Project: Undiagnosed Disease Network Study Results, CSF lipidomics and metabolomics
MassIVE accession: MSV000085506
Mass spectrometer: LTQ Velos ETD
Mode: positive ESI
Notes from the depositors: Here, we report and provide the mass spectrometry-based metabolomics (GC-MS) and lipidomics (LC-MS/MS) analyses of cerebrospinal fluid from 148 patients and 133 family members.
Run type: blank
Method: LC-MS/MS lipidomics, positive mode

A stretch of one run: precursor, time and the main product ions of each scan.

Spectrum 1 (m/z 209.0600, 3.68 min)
Mass|I(rel)
82.9046|1.2
96.9365|1.3
107.1222|3.5
113.1475|5.5
121.1110|7.1
123.1374|3.1
123.9134|1.4
125.0871|2.8
135.0836|11.9
139.0967|8.1
145.1784|1.1
149.0435|16.7
151.1350|20.3
153.0367|5.7
165.0707|1.4
167.1109|33.2
177.1595|8.0
180.1985|2.0
181.1277|9.3
191.1041|100.0
192.2220|7.3

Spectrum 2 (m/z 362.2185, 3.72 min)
Mass|I(rel)
93.9949|18.1
97.0651|70.8
99.0440|100.0
101.0601|28.3
109.0656|18.3
113.0599|61.0
115.0757|39.5
120.9306|19.1
123.0803|31.2
157.0857|22.9
169.0870|25.8
204.9404|86.7
327.1469|23.6
349.0071|17.2

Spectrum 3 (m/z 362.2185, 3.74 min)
Mass|I(rel)
97.0994|8.9
99.0268|12.1
101.0554|5.1
112.9871|11.0
115.1325|6.2
123.1228|8.2
125.1650|2.0
127.1010|2.4
138.9065|2.1
141.0919|3.8
157.0427|8.8
169.1549|4.3
191.2013|2.7
206.0527|1.9
209.0612|3.5
232.1638|2.4
263.1042|1.9
274.2744|2.2
275.1841|2.7
277.0284|3.2
281.0572|2.3
284.9604|4.7
295.2184|1.9
299.0952|3.4
301.1936|3.8
302.1006|6.9
303.1029|3.3
305.0868|2.8
317.2036|3.7
319.2830|3.1
320.1155|2.5
327.0582|21.7
332.3599|2.0
343.3791|3.7
344.2529|17.1
345.1563|100.0

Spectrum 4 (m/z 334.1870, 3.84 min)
Mass|I(rel)
97.0749|40.9
99.0449|16.1
101.0477|34.9
109.0715|18.1
111.0422|15.2
113.1429|25.1
115.0144|34.9
123.1038|12.0
125.0712|12.2
129.0110|4.3
131.0619|8.3
139.1399|5.9
141.1436|10.8
149.1428|22.0
153.1435|5.6
157.1246|13.1
160.0781|3.8
167.0918|24.0
169.1671|31.0
171.1618|45.3
183.1425|5.0
187.1513|4.9
199.2007|4.1
204.0856|9.9
225.0461|4.7
241.2171|7.1
243.1026|4.8
257.0954|7.5
267.2075|9.2
271.2330|5.1
274.2770|7.1
289.0810|9.6
298.3335|5.6
299.2065|23.3
316.3048|34.3
317.1962|100.0

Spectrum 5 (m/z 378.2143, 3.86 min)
Mass|I(rel)
97.0651|100.0
99.0440|78.6
107.0857|31.1
113.0603|63.8
141.0912|38.6
225.2531|33.4
264.8697|44.9
360.1167|45.7
360.2117|53.7

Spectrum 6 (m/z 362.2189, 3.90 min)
Mass|I(rel)
97.0649|61.1
99.0442|100.0
101.0602|22.3
107.9571|11.8
111.0807|18.5
113.0600|46.6
123.0808|30.3
131.0703|18.9
137.0604|20.4
155.0686|18.5
157.0880|17.5
192.9238|11.7
204.9410|52.9
275.1180|13.0
330.0671|14.0
331.1820|16.3

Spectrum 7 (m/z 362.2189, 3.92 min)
Mass|I(rel)
97.1263|10.3
99.0829|11.9
101.1254|3.3
111.0780|6.7
113.1260|7.1
115.1316|5.8
123.0533|6.6
131.1448|2.8
139.1808|5.0
141.1395|6.3
143.0677|2.0
157.1471|10.2
181.1765|2.2
191.1528|14.1
215.1063|5.0
232.2083|5.8
239.1981|2.1
271.3110|2.2
275.1597|3.0
277.0414|3.5
279.0874|2.4
281.0456|2.3
285.2471|9.8
295.2806|3.3
299.1595|5.7
301.1602|2.1
302.1327|11.8
303.1540|9.1
317.1520|5.0
319.1148|2.7
326.0731|3.9
327.1298|21.1
331.3777|3.0
344.1872|27.8
345.2515|100.0
362.2179|40.7

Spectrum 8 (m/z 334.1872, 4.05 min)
Mass|I(rel)
97.0479|43.7
101.1397|44.4
111.1087|11.7
113.1144|36.1
115.0996|33.7
123.0955|16.1
129.0510|5.6
131.0803|8.6
137.1287|6.9
139.1163|8.1
141.1266|12.1
143.1249|6.2
149.0640|25.6
153.1478|5.6
157.0803|22.4
167.1272|26.3
169.1013|33.1
171.1156|50.3
183.2041|7.6
187.1136|9.3
189.2115|4.9
203.1620|6.9
204.2294|10.8
229.0309|5.1
241.2746|6.6
243.2507|6.0
257.2007|14.3
267.2848|6.9
271.1447|14.7
274.2234|7.8
276.1817|5.3
289.1335|8.3
299.2593|28.1
315.1002|4.3
316.2380|35.6
317.1798|100.0

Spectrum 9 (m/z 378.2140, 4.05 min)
Mass|I(rel)
96.0566|31.1
97.0648|100.0
99.0442|74.1
115.0768|32.7
123.0802|50.7
142.0990|39.7
360.2115|41.3

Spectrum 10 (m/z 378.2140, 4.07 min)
Mass|I(rel)
97.0840|22.8
99.0997|37.5
101.1392|22.8
109.0962|6.1
111.1226|8.7
113.1169|26.5
115.0319|16.6
123.1560|14.5
125.0910|6.5
141.1091|16.7
157.0370|19.7
169.1812|8.2
171.1404|11.9
185.0136|6.3
231.1666|15.9
233.1884|7.0
248.1362|27.0
249.0623|6.9
260.1510|7.0
264.0710|8.6
269.2330|8.6
290.1565|16.1
315.3015|17.2
317.9778|33.5
319.1932|11.1
320.1396|20.9
332.4120|15.3
334.0308|15.9
337.1292|10.9
342.1403|15.2
343.1669|41.4
350.1685|8.3
355.1662|22.8
359.1974|6.2
360.2298|100.0
361.2396|83.7

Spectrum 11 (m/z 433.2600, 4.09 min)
Mass|I(rel)
123.1200|5.4
127.1415|14.2
141.1696|16.0
193.1933|6.8
197.1908|9.2
209.1017|6.0
211.0264|7.8
221.2000|5.2
247.2656|5.9
251.3182|6.0
263.1302|8.9
271.0118|6.4
275.0331|7.4
289.1622|19.1
291.0461|7.6
313.1919|7.4
315.1753|5.7
317.1748|4.8
321.0016|24.6
322.8734|13.1
333.2359|5.3
335.1581|8.3
345.1202|13.9
371.3187|7.4
373.1787|32.7
375.1656|22.5
387.2820|14.2
389.1108|18.3
391.4512|10.9
395.1441|9.4
397.2286|8.4
398.2415|17.2
403.2424|4.8
405.2251|5.7
415.2089|100.0
416.1938|95.1

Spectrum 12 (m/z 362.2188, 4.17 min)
Mass|I(rel)
97.0697|10.2
99.1249|10.3
101.1094|3.4
113.1240|6.7
115.0847|4.7
123.1409|5.8
124.1549|2.1
139.0982|2.6
141.1360|3.2
143.1186|1.9
153.1396|1.9
157.1225|11.2
167.1157|2.2
171.1787|2.1
177.1415|1.6
181.1135|2.5
191.1493|63.6
215.1828|4.3
232.1571|2.6
233.1721|2.5
247.0589|1.6
273.1452|1.6
274.2650|2.5
275.2719|3.7
285.1967|5.5
295.1675|2.2
299.1631|2.5
301.1329|2.1
302.3314|7.0
305.2020|2.2
317.2888|2.1
318.1847|1.7
319.1096|2.0
327.1136|14.5
344.0690|15.8
345.1725|100.0

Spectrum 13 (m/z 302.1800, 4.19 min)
Mass|I(rel)
145.0747|2.0
158.0720|100.0
284.2396|1.1
285.1321|4.6

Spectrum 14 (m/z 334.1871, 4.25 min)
Mass|I(rel)
95.1283|11.1
97.0148|43.6
99.1369|19.4
101.0472|55.3
109.1198|27.2
113.1441|23.1
115.0638|37.4
123.0191|27.1
125.1340|7.3
127.0908|8.3
131.1258|24.1
139.1229|14.2
141.1327|11.9
149.0225|33.2
155.1901|11.4
157.0765|19.9
165.1020|8.3
167.0739|33.7
169.1756|46.1
171.0707|52.7
173.1459|6.6
183.1333|10.6
187.1540|10.1
204.1802|7.4
243.0983|8.3
247.2644|8.1
257.1225|14.2
259.0975|4.8
267.2068|4.9
271.0450|5.9
274.3108|13.4
275.2346|6.2
277.1118|5.1
299.3002|26.9
316.2870|39.9
317.1082|100.0

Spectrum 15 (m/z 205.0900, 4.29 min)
Mass|I(rel)
54.9274|2.1
93.0567|6.9
94.8981|2.6
101.0175|2.1
107.0589|6.4
109.1259|12.0
113.0061|2.4
121.0782|2.9
123.0983|9.0
133.1037|2.5
137.0936|2.0
141.1548|3.7
145.1095|21.2
148.1004|3.8
149.0345|100.0
158.9944|26.8
161.1320|37.0
163.1819|52.8
175.0990|3.8
177.1982|59.5
187.1441|73.1
188.1846|6.6
189.1685|5.1
195.0299|1.9
200.2267|3.9

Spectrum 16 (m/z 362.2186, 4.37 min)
Mass|I(rel)
97.0350|10.3
99.0252|13.4
101.0584|5.3
109.0509|3.0
111.1353|4.9
113.0685|8.9
115.0516|3.4
123.1203|7.2
137.1805|2.8
141.0768|4.6
153.0540|2.1
157.1414|11.1
181.1347|4.5
191.1689|3.9
211.1199|2.5
213.1232|2.0
215.1069|2.3
232.2351|4.4
255.1944|2.2
271.2241|2.3
285.1436|1.9
295.2373|2.0
299.0292|4.2
302.2509|7.4
303.1099|3.1
303.9936|2.8
305.0785|2.8
316.1116|3.0
317.2557|3.5
319.1482|4.0
320.1820|2.1
327.2553|13.7
334.3152|2.6
344.0506|26.3
345.1623|100.0
345.8941|3.7

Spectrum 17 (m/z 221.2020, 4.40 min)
Mass|I(rel)
99.1198|2.1
109.1371|7.7
113.1253|4.5
119.1606|3.6
121.0682|4.9
125.1189|9.5
127.0353|1.4
133.1671|7.7
137.1285|1.8
142.9539|4.1
147.1698|5.2
149.1315|2.9
157.0891|1.7
159.1871|5.7
161.0560|20.3
161.7994|6.1
163.1730|22.3
164.2125|3.4
165.2085|17.5
175.0571|28.8
177.2021|8.3
179.1621|23.1
179.9674|2.2
185.0711|2.1
189.1767|3.7
193.1858|12.3
203.1014|100.0
204.1538|5.4

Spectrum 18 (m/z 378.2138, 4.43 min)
Mass|I(rel)
95.0849|40.1
97.0655|82.1
99.0444|100.0
101.0597|80.6
111.0809|47.1
113.0604|53.3
123.0801|69.7
141.0915|64.0
142.1003|47.1
172.7877|43.4
307.2711|45.4
341.7822|54.0

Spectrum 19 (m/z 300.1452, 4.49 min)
Mass|I(rel)
123.1144|4.2
169.1858|3.4
236.2318|3.6
237.0918|7.0
240.1225|3.2
242.1371|3.5
254.1373|6.1
255.2056|3.1
264.1862|5.9
265.1671|5.0
282.2067|30.7
283.1299|100.0

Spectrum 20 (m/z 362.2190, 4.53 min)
Mass|I(rel)
99.0505|14.8
101.1296|7.5
111.1280|7.4
113.0770|10.3
115.1288|7.9
123.1158|6.0
127.0008|2.4
137.0992|2.6
139.1147|3.8
141.1555|5.3
151.1948|2.4
157.1738|10.3
181.0362|3.3
193.1667|2.4
214.9840|3.2
232.2018|4.6
239.1790|2.8
255.0883|4.1
265.1872|1.9
267.2794|2.0
277.1877|1.9
285.1340|4.0
295.2363|4.6
299.1902|3.9
300.1378|2.1
302.0994|7.9
303.1872|5.4
304.1929|4.2
305.2756|2.7
311.1826|4.0
318.1201|2.9
319.1448|5.9
326.9774|20.8
343.4192|3.8
344.2942|17.4
345.1619|100.0

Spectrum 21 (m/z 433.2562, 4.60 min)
Mass|I(rel)
123.1631|8.5
127.1309|5.6
193.1253|4.3
205.1709|4.8
209.0447|8.8
211.0887|7.4
246.8909|6.9
267.2136|4.7
271.1897|4.6
275.1538|14.5
286.1652|4.5
289.2167|8.6
293.2340|6.9
303.2268|4.4
307.3054|5.5
313.2223|11.4
319.1684|7.2
320.9731|19.0
323.0511|11.2
329.1884|6.3
335.1995|4.6
345.1973|12.2
355.2864|4.2
371.3494|7.3
373.1128|31.1
375.1214|10.7
387.3785|9.1
389.3094|11.9
390.2970|4.7
391.2983|7.8
392.3096|4.9
397.2771|14.1
398.2042|10.9
415.2580|100.0
416.2505|75.4
428.9902|5.0

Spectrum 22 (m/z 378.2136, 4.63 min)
Mass|I(rel)
97.0651|68.9
99.0439|100.0
101.0598|73.1
113.0602|51.1
115.0757|55.5
121.1641|27.7
122.9257|32.2
123.0807|60.5
125.0604|33.5
131.0709|42.8
135.0717|34.2
157.0869|44.7
234.7619|39.2
238.0429|32.5

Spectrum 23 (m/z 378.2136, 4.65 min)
Mass|I(rel)
95.0950|12.5
97.1315|23.7
99.0369|29.7
109.1053|7.4
113.0888|21.7
115.0686|36.0
137.1564|10.6
139.1300|10.8
141.1723|27.6
142.1490|7.8
151.1792|6.9
155.1871|10.4
157.1431|23.4
169.0398|12.0
171.1858|12.1
183.1204|7.1
194.1194|8.1
231.1331|9.1
248.1791|12.6
266.2567|9.4
284.9992|8.0
293.0724|14.1
315.1617|11.0
318.2546|33.3
319.1151|12.9
320.1836|7.7
332.1594|7.7
334.1613|9.8
336.3932|11.3
337.2468|14.5
342.2955|17.1
343.2601|37.1
350.3168|12.9
355.2892|7.2
360.2067|90.9
361.1464|100.0

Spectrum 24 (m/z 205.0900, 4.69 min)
Mass|I(rel)
85.1196|1.8
97.1132|3.5
109.0184|18.0
111.1253|3.8
119.1308|7.0
121.1343|10.8
133.0345|8.7
135.1230|20.7
137.0045|4.6
143.0498|18.2
145.1099|20.2
147.1311|35.4
149.0209|100.0
159.1595|19.6
160.1213|2.4
163.1603|84.5
187.0768|92.2
188.1895|6.0
198.1334|4.6
200.1804|1.7
202.0019|2.2

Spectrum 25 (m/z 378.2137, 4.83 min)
Mass|I(rel)
97.0648|66.5
99.0440|100.0
113.0599|64.3
115.0753|54.5
141.0909|63.5
142.0999|65.3
164.1341|36.5
197.9269|31.7
208.0692|30.8
234.0850|37.9
250.7792|40.4
330.0860|36.6

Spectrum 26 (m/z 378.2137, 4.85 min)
Mass|I(rel)
99.0144|37.9
101.1275|13.7
109.1149|12.8
111.0642|17.3
113.1061|24.8
115.0741|31.9
123.0829|26.3
129.0941|6.9
131.1120|7.1
137.1686|11.3
139.1619|21.6
140.1156|6.5
142.1076|12.9
153.1534|6.5
155.1281|17.8
157.1551|16.6
169.1807|6.3
171.2171|12.2
190.1877|8.5
199.0561|5.6
216.2548|6.0
248.1151|29.5
290.1214|13.5
293.9576|5.6
297.2740|6.5
301.2895|15.0
315.1761|16.1
318.0110|37.5
319.1779|6.2
320.2297|6.5
336.1261|9.8
337.2408|12.2
342.2976|22.7
343.1356|31.1
360.1920|100.0
361.1603|81.0

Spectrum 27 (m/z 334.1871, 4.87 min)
Mass|I(rel)
95.0691|5.5
97.0306|37.7
101.0145|39.2
109.1165|23.9
111.0424|17.6
113.0765|30.9
115.0911|38.8
121.1114|4.9
123.1326|16.0
125.0800|11.9
131.1238|8.6
139.1346|9.9
141.0635|12.6
145.1151|6.7
149.0426|23.8
155.1707|13.9
157.1258|14.5
167.0963|22.8
169.1492|30.5
171.1454|37.4
183.1178|3.9
187.0773|8.8
204.1907|13.7
227.1070|4.3
241.1144|5.3
243.0683|6.7
257.0951|13.6
267.1881|9.6
271.0736|7.2
274.2021|9.2
289.0770|4.3
298.2330|7.2
299.1483|23.9
315.1947|7.8
316.2742|45.7
317.1405|100.0

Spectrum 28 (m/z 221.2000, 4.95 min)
Mass|I(rel)
107.1272|1.0
111.0844|1.2
113.1485|2.4
119.0241|1.0
120.9718|1.5
123.1011|1.7
125.1417|3.1
135.1283|1.4
137.1549|1.1
151.1597|3.0
157.0329|1.1
161.1692|8.6
162.0075|1.7
165.2143|3.2
175.1611|11.0
177.0754|2.5
178.0889|1.0
179.1344|6.7
189.0684|0.6
193.1851|9.8
203.1070|36.6
204.1741|2.0
221.2016|100.0

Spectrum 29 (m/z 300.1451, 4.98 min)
Mass|I(rel)
169.2139|3.8
184.2082|4.7
212.2495|3.9
225.1760|4.7
237.2146|5.2
239.1237|4.6
240.2924|6.1
241.2159|10.0
254.2517|7.1
264.1769|9.2
265.2038|4.6
268.2092|3.5
272.0294|4.2
280.9881|4.6
282.1775|37.5
283.1185|100.0
284.2101|4.0

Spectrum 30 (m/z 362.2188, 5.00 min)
Mass|I(rel)
97.1037|9.5
99.1220|16.1
101.1179|7.3
109.1115|1.9
111.0969|3.8
113.0617|12.2
115.0398|4.1
123.0354|6.8
127.0781|4.0
137.1263|2.5
141.1573|2.8
157.0493|11.2
169.1617|3.2
171.1530|2.4
183.2270|2.5
232.1262|5.0
233.0558|2.7
255.1070|2.5
260.1680|2.3
271.2095|2.6
273.3116|1.8
275.2688|4.4
285.1331|5.5
287.0400|2.6
295.1696|1.9
299.0200|3.2
302.2011|6.2
303.1616|6.1
305.1672|5.0
327.1367|15.5
333.1158|1.7
338.9959|2.7
343.3136|2.2
344.1901|19.5
345.2213|100.0
345.8617|2.0

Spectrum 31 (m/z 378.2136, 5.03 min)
Mass|I(rel)
97.0650|100.0
99.0444|72.6
101.0598|47.7
113.0604|55.5
115.0763|82.6
123.0808|37.9
131.0704|43.9
141.0912|53.1
359.3216|33.1
360.2183|46.7
360.2743|32.3
369.7768|31.8

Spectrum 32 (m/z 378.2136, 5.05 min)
Mass|I(rel)
99.0144|45.6
101.0939|26.3
111.0954|22.5
113.0997|28.3
122.9928|25.4
137.1609|10.1
139.1275|11.0
141.0706|15.0
142.0882|10.0
152.1710|6.4
155.1214|20.8
157.0142|26.5
165.0638|6.8
191.1522|10.6
196.1109|6.6
201.0937|6.8
233.1311|8.1
248.1498|34.9
290.3202|7.3
293.0760|14.1
299.8529|10.8
301.1701|13.0
315.0601|20.0
318.1492|20.5
319.1029|11.6
320.2321|12.7
322.2482|7.3
333.1796|11.4
334.1760|15.9
337.2405|15.7
342.2551|10.0
343.1728|20.6
348.1191|12.0
350.2451|8.8
360.2002|98.6
361.1567|100.0

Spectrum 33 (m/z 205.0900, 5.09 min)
Mass|I(rel)
90.0487|4.4
95.0874|3.9
107.0931|2.7
113.1117|2.4
118.9113|4.9
135.0267|17.0
147.0813|12.5
149.1145|100.0
159.1915|17.8
175.1834|5.7
177.1904|43.0
183.9871|10.6
187.1629|71.2
188.1156|11.0
200.0681|2.1
201.9710|1.5

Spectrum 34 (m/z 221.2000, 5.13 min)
Mass|I(rel)
104.9953|1.6
109.0907|5.9
111.0529|5.8
113.0968|7.4
121.1072|3.3
123.1272|5.4
125.1126|4.4
127.0696|2.3
133.1311|4.4
135.1696|6.7
139.0926|1.7
142.1403|2.2
145.1752|1.4
147.0759|5.3
151.0890|3.4
161.1880|13.5
163.2077|19.7
175.1785|24.4
177.1877|5.8
179.1555|28.7
185.1257|6.3
189.0897|1.5
193.1927|8.5
203.1316|100.0
204.2527|5.3

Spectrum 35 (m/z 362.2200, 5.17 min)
Mass|I(rel)
97.1023|10.1
98.9811|8.1
101.0869|6.5
109.1030|3.0
111.1050|5.0
113.0548|8.5
115.1139|5.8
123.0903|3.8
139.1145|3.8
141.1204|4.1
153.0578|3.4
157.0502|6.8
169.1480|2.4
181.1743|3.8
199.1687|3.2
201.0991|2.4
215.1411|4.3
219.1678|3.1
259.1587|2.7
260.1787|3.8
271.2577|3.4
275.0787|3.8
285.2753|5.3
299.1587|2.5
302.2796|6.9
303.0196|6.9
305.2029|2.5
309.3334|2.4
317.3158|4.7
319.2387|5.0
326.1904|4.1
327.1503|11.8
343.3250|3.9
344.1366|18.7
345.1298|100.0
362.2233|27.6

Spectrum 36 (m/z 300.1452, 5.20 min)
Mass|I(rel)
179.1810|3.8
212.1807|3.3
226.0830|3.3
240.3027|9.9
241.1207|3.4
242.0796|6.8
254.1836|8.0
255.1213|3.5
264.1618|4.2
268.3196|3.9
272.2190|3.0
282.1460|37.0
283.0735|100.0
283.9423|3.3

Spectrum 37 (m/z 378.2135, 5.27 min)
Mass|I(rel)
83.0223|7.5
95.0311|11.3
97.0572|29.2
99.0691|35.3
101.1091|14.2
109.0343|16.5
110.9777|15.5
113.0053|28.8
115.1498|29.3
123.0253|15.9
124.1632|6.5
137.1526|11.3
141.1418|15.7
142.1262|10.2
155.1177|9.8
157.1556|19.4
159.0760|8.7
169.1133|7.7
171.1485|12.4
207.9923|7.4
231.1226|11.5
248.0877|17.7
250.2809|7.5
266.2629|7.4
294.0068|7.8
295.1994|7.9
297.0685|8.5
315.2485|12.3
319.9194|8.3
334.0684|18.3
337.1189|7.8
342.2065|13.3
343.1552|17.0
360.2899|100.0
361.1320|80.2
361.9849|7.3

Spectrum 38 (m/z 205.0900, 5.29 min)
Mass|I(rel)
95.0577|6.0
107.0966|4.3
110.9070|1.6
121.1638|7.1
135.1613|13.0
137.1640|1.4
145.1663|13.0
147.1514|24.8
149.1557|87.1
159.0505|16.9
161.2030|15.5
163.0981|51.2
164.9940|3.1
177.0797|21.8
187.1324|100.0
188.0249|5.6

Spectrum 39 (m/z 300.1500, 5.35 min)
Mass|I(rel)
133.1083|0.5
168.0774|0.5
212.1664|0.5
237.2006|0.9
240.2216|0.8
241.0377|1.1
254.1607|1.3
258.1499|0.6
264.3294|1.2
265.2473|0.9
272.2975|0.7
282.2415|4.1
283.1616|14.2
300.1544|100.0

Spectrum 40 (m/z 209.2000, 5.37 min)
Mass|I(rel)
113.1395|5.7
121.1530|4.5
123.0662|7.3
126.1279|1.1
135.0679|8.3
147.0945|2.5
149.1043|27.5
151.0793|10.9
152.1986|16.3
153.1451|12.4
163.1076|13.2
163.8962|1.9
167.2140|35.6
177.2215|4.5
181.2080|10.4
182.1939|17.1
191.1221|100.0
192.2384|6.6
